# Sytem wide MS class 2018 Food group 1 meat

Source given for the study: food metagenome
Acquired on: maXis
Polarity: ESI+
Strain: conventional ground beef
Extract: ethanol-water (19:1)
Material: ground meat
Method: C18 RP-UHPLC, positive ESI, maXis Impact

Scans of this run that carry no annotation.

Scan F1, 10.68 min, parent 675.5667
strong (> 50 %): 675.5685 | medium (15–50 %): 184.0737, 673.5528 | weak (≤ 15 %): 200.9529, 226.9508, 311.2592, 417.3121, 533.4533, 604.4597, 605.4778, 606.4869, 607.4916, 673.5044

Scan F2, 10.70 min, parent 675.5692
strong (> 50 %): 675.5697 | weak (≤ 15 %): 167.1544, 184.0742, 200.9506, 209.2014, 311.2580, 336.9262, 337.2837, 339.2926, 393.3132, 421.3451, 563.4453, 604.4695, 605.4845, 606.4683, 607.4951, 608.5055, 672.4832, 673.5538

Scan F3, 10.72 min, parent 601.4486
strong (> 50 %): 601.4486 | medium (15–50 %): 158.9641, 265.1787, 532.4724 | weak (≤ 15 %): 200.9561, 226.9503, 284.8150, 321.2419, 533.4705, 534.4818, 599.4658, 599.4984

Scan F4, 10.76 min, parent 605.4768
strong (> 50 %): 605.4775 | medium (15–50 %): 603.4636 | weak (≤ 15 %): 184.8896, 200.9501, 293.2064, 321.2448, 322.2472, 602.4572, 602.5370

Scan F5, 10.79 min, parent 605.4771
strong (> 50 %): 605.4786 | weak (≤ 15 %): 200.9527, 285.2452, 293.2062, 313.2728, 321.2387, 323.2469, 339.2927, 377.2708, 602.5344, 603.4592

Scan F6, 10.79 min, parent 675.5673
strong (> 50 %): 675.5688 | medium (15–50 %): 673.5070 | weak (≤ 15 %): 125.1097, 184.0742, 195.1864, 200.9500, 226.9503, 319.2711, 335.2138, 337.2844, 339.2896, 393.3125, 507.4051, 508.4048, 577.4601, 578.4628, 605.4744, 606.4819, 606.5205, 607.4935, 608.4979, 672.5660

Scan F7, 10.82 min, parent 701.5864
strong (> 50 %): 631.4928, 633.5097, 701.5864 | medium (15–50 %): 533.4207, 534.4205, 632.4973, 634.5096, 699.4158 | weak (≤ 15 %): 90.9774, 158.9655, 209.2008, 226.9519, 337.2774, 421.3431, 589.4592, 590.4573, 698.4865, 698.5644, 698.9785, 699.4866, 699.5241, 699.5757

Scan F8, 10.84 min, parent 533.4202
strong (> 50 %): 533.4202 | medium (15–50 %): 262.2547 | weak (≤ 15 %): 158.9637, 226.9528, 263.2558, 280.2644, 531.3857

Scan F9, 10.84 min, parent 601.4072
strong (> 50 %): 533.4196 | medium (15–50 %): 534.4227 | weak (≤ 15 %): 535.4235

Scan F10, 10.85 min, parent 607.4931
strong (> 50 %): 605.4756, 607.4930 | weak (≤ 15 %): 293.2066, 311.2592, 313.2696, 321.2413, 339.2917, 575.5071

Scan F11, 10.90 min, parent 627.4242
strong (> 50 %): 559.4359 | medium (15–50 %): 293.2097, 560.4389 | weak (≤ 15 %): 313.2763, 319.2283, 321.2412, 339.2924, 349.2360, 375.2552, 561.4455, 624.0408

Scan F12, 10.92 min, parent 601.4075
strong (> 50 %): 533.4204, 534.4233 | medium (15–50 %): 226.9530 | weak (≤ 15 %): 90.9781, 158.9658, 200.9515, 293.2133, 535.4319, 563.5182, 599.4684, 601.4022

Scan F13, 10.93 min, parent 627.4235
strong (> 50 %): 559.4355 | medium (15–50 %): 293.2086, 319.2253, 560.4402 | weak (≤ 15 %): 339.2896, 561.4440, 624.0404, 624.5182

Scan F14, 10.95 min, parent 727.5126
strong (> 50 %): 659.5255 | medium (15–50 %): 559.4360, 657.5106, 658.5156, 660.5276, 727.5112 | weak (≤ 15 %): 560.4409, 585.4478, 661.5419

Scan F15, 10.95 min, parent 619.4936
strong (> 50 %): 540.0069, 619.4913 | medium (15–50 %): 393.9759, 477.9909, 558.0176 | weak (≤ 15 %): 82.9467, 226.9518, 321.2402, 331.9571, 413.9799, 414.9596, 455.9936, 475.9991, 541.0124, 559.4385, 560.4456, 601.5241, 617.4083, 617.4730, 617.5049

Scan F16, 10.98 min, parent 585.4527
strong (> 50 %): 585.4509 | weak (≤ 15 %): 313.2731, 558.0167, 583.4229

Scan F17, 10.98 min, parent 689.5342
strong (> 50 %): 689.5370 | medium (15–50 %): 547.4762 | weak (≤ 15 %): 149.1351, 351.2507, 407.2715, 548.4774, 549.4763, 621.5052, 631.4882, 632.4967, 633.5082, 686.5515, 687.5576

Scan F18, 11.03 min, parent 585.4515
strong (> 50 %): 585.4495 | weak (≤ 15 %): 583.4557

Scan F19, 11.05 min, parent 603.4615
strong (> 50 %): 603.4615 | weak (≤ 15 %): 265.1768, 266.1803, 321.2081, 325.2157, 339.2926, 601.5301

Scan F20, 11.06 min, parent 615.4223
strong (> 50 %): 547.4344 | medium (15–50 %): 548.4379 | weak (≤ 15 %): 90.9781, 549.4476, 612.4770

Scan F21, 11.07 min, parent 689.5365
strong (> 50 %): 689.5361 | medium (15–50 %): 547.4719 | weak (≤ 15 %): 167.1541, 216.9239, 226.9530, 351.2518, 548.4722, 619.4958, 621.5173, 686.4438, 686.5219, 686.5718, 687.5752

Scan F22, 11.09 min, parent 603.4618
strong (> 50 %): 603.4616 | weak (≤ 15 %): 265.1783, 266.1845, 339.2869, 601.5240

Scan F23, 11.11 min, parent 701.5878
strong (> 50 %): 701.5855 | medium (15–50 %): 633.5109 | weak (≤ 15 %): 111.0934, 158.9660, 226.9526, 339.2927, 340.2905, 345.2927, 346.2976, 363.2975, 419.3260, 420.3405, 437.3380, 573.4504, 574.4588, 631.4976, 632.4958, 634.5182, 635.5225, 636.5382, 637.4807, 638.4827

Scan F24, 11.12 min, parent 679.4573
strong (> 50 %): 677.5845 | medium (15–50 %): 611.4657 | weak (≤ 15 %): 167.1586, 607.4991, 612.4692, 676.5672, 677.4974, 679.4630

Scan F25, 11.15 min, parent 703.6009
strong (> 50 %): 703.6016 | medium (15–50 %): 637.4860, 701.5884 | weak (≤ 15 %): 167.1543, 226.9534, 339.2930, 345.2889, 419.3306, 437.3422, 579.4467, 632.4965, 633.5148, 634.5186, 635.5261, 636.5268, 638.4851, 639.4932

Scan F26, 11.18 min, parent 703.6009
strong (> 50 %): 703.6013 | weak (≤ 15 %): 167.1553, 195.1860, 226.9509, 339.2890, 365.3126, 421.3438, 605.4971, 632.4990, 633.5106, 634.5096, 635.5253, 636.5324, 637.4842, 638.4860, 701.5869

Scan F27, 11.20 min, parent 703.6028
strong (> 50 %): 703.6016 | medium (15–50 %): 635.5223 | weak (≤ 15 %): 167.1562, 195.1865, 196.1901, 209.1991, 226.9508, 339.2888, 347.3101, 365.3230, 421.3365, 535.4367, 591.4700, 605.4886, 606.4918, 632.5030, 633.5052, 634.5187, 636.5279, 637.4818, 638.4918, 701.5878

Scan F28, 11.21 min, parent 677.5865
strong (> 50 %): 677.5859 | weak (≤ 15 %): 184.0741, 195.1805, 209.2043, 313.2738, 421.3376, 535.4344, 565.4573, 611.4692, 612.4722, 675.5209

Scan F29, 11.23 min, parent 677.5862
strong (> 50 %): 677.5866 | weak (≤ 15 %): 209.2024, 313.2739, 347.3035, 421.3466, 439.3573, 535.4449, 565.4589, 566.4609, 611.4643, 675.5267

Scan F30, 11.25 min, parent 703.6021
strong (> 50 %): 703.6006 | weak (≤ 15 %): 167.1571, 195.1851, 209.2017, 210.2050, 339.2903, 347.3080, 365.3183, 421.3466, 535.4351, 536.4437, 591.4754, 592.4822, 605.4871, 606.4949, 633.5150, 635.5266, 636.5253, 637.4868, 645.3691, 646.3718, 701.5873

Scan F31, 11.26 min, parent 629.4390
strong (> 50 %): 561.4497 | medium (15–50 %): 562.4533 | weak (≤ 15 %): 321.2434, 560.5031, 563.4565

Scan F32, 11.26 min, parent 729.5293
strong (> 50 %): 659.5244, 661.5397 | medium (15–50 %): 561.4532, 660.5289, 662.5433 | weak (≤ 15 %): 562.4577, 563.4563, 663.5529, 726.5895, 727.5901

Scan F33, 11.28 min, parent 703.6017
strong (> 50 %): 703.6008 | weak (≤ 15 %): 139.1233, 195.1876, 209.2019, 210.2038, 339.2925, 347.3069, 365.3174, 421.3448, 422.3519, 439.3532, 561.4529, 562.4549, 591.4766, 592.4785, 605.4943, 633.5120, 635.5241, 701.5844

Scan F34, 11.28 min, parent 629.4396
strong (> 50 %): 561.4520 | medium (15–50 %): 562.4553 | weak (≤ 15 %): 321.2425, 563.4573

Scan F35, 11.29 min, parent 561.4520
strong (> 50 %): 561.4520 | weak (≤ 15 %): 559.1368, 559.4032, 559.4571, 559.5196

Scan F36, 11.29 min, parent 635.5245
strong (> 50 %): 633.5097 | medium (15–50 %): 339.2936, 635.5238 | weak (≤ 15 %): 321.2421, 377.2639, 603.5397

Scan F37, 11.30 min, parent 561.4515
strong (> 50 %): 561.4510 | weak (≤ 15 %): 558.4999, 559.5177

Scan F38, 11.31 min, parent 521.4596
strong (> 50 %): 264.2689 | medium (15–50 %): 252.2696 | weak (≤ 15 %): 236.2378, 265.2718, 282.2793, 521.4564

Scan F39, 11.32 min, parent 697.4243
strong (> 50 %): 561.4501 | medium (15–50 %): 560.5049, 562.4544 | weak (≤ 15 %): 158.9671, 562.5185, 563.4576, 631.4827, 633.5151

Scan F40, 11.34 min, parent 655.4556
strong (> 50 %): 587.4677 | medium (15–50 %): 588.4714 | weak (≤ 15 %): 321.2412, 589.4739

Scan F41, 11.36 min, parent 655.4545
strong (> 50 %): 587.4669 | medium (15–50 %): 588.4706 | weak (≤ 15 %): 321.2444, 589.4732

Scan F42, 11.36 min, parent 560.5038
strong (> 50 %): 560.5068 | medium (15–50 %): 262.2508 | weak (≤ 15 %): 280.2660, 285.2524, 546.5339, 558.4796

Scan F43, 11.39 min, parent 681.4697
strong (> 50 %): 613.4830 | medium (15–50 %): 614.4838, 678.5831 | weak (≤ 15 %): 615.4856, 677.5851, 679.5909

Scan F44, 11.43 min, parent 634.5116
strong (> 50 %): 634.5160 | medium (15–50 %): 631.4886, 632.5001 | weak (≤ 15 %): 293.2115

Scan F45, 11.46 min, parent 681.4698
strong (> 50 %): 613.4844 | medium (15–50 %): 614.4872 | weak (≤ 15 %): 615.4895, 678.5908

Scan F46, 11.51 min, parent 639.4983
strong (> 50 %): 639.4976 | medium (15–50 %): 575.4660 | weak (≤ 15 %): 283.2640, 311.2986, 576.4780

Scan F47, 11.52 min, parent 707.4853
strong (> 50 %): 639.4977 | medium (15–50 %): 640.5008, 704.6066 | weak (≤ 15 %): 575.4626, 641.5044, 703.6024, 705.6039

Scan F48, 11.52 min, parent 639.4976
strong (> 50 %): 639.4994 | medium (15–50 %): 575.4651 | weak (≤ 15 %): 283.2625, 311.2982, 574.5266, 576.4745

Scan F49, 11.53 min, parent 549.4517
strong (> 50 %): 546.5123, 547.4720, 549.4499 | medium (15–50 %): 262.2532, 547.4052

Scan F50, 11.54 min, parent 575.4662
strong (> 50 %): 575.4669 | weak (≤ 15 %): 573.4954

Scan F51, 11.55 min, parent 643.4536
strong (> 50 %): 575.4652 | medium (15–50 %): 576.4698 | weak (≤ 15 %): 90.9781, 577.4717, 640.4999

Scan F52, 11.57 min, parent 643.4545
strong (> 50 %): 575.4677 | medium (15–50 %): 576.4684, 640.5035 | weak (≤ 15 %): 574.5161, 577.4662, 641.5328

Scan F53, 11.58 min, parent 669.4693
strong (> 50 %): 601.4808 | medium (15–50 %): 602.4863 | weak (≤ 15 %): 603.4924, 667.1050, 667.4613, 667.7935

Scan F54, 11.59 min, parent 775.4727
strong (> 50 %): 639.4973, 640.5026 | medium (15–50 %): 641.5002 | weak (≤ 15 %): 226.9517, 773.5861

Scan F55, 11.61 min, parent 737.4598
strong (> 50 %): 601.4860 | medium (15–50 %): 602.4896 | weak (≤ 15 %): 226.9513, 603.4881, 613.4870, 666.5192, 667.5216, 735.5063

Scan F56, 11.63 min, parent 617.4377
strong (> 50 %): 549.4525 | medium (15–50 %): 477.9881, 540.0078, 550.4635, 558.0197, 615.5837 | weak (≤ 15 %): 551.4487, 614.4854, 614.5605, 615.4169, 615.4855

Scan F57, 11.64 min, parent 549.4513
strong (> 50 %): 250.2552 | medium (15–50 %): 238.2562, 264.2714, 268.2643, 282.2789, 549.4520

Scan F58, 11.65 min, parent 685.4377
strong (> 50 %): 685.4376 | weak (≤ 15 %): 614.4836

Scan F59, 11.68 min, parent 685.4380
strong (> 50 %): 685.4379

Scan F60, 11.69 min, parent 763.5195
strong (> 50 %): 101.0717 | medium (15–50 %): 627.5011 | weak (≤ 15 %): 98.0718, 102.0735, 628.5032, 639.4970

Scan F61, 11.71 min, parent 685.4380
strong (> 50 %): 685.4382

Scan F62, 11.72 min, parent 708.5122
strong (> 50 %): 495.2670, 551.3303, 607.3953, 639.4961, 663.4542 | medium (15–50 %): 496.2708, 552.3344, 608.3946, 640.5059, 664.4602, 705.6046, 706.6046 | weak (≤ 15 %): 439.2084, 440.2039, 553.3333, 575.4709, 609.3962, 641.5060, 665.4663, 704.6135, 708.5162

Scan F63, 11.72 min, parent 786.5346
strong (> 50 %): 124.0871 | medium (15–50 %): 125.0844 | weak (≤ 15 %): 123.0917, 126.0861, 551.3296, 607.3932, 663.4597
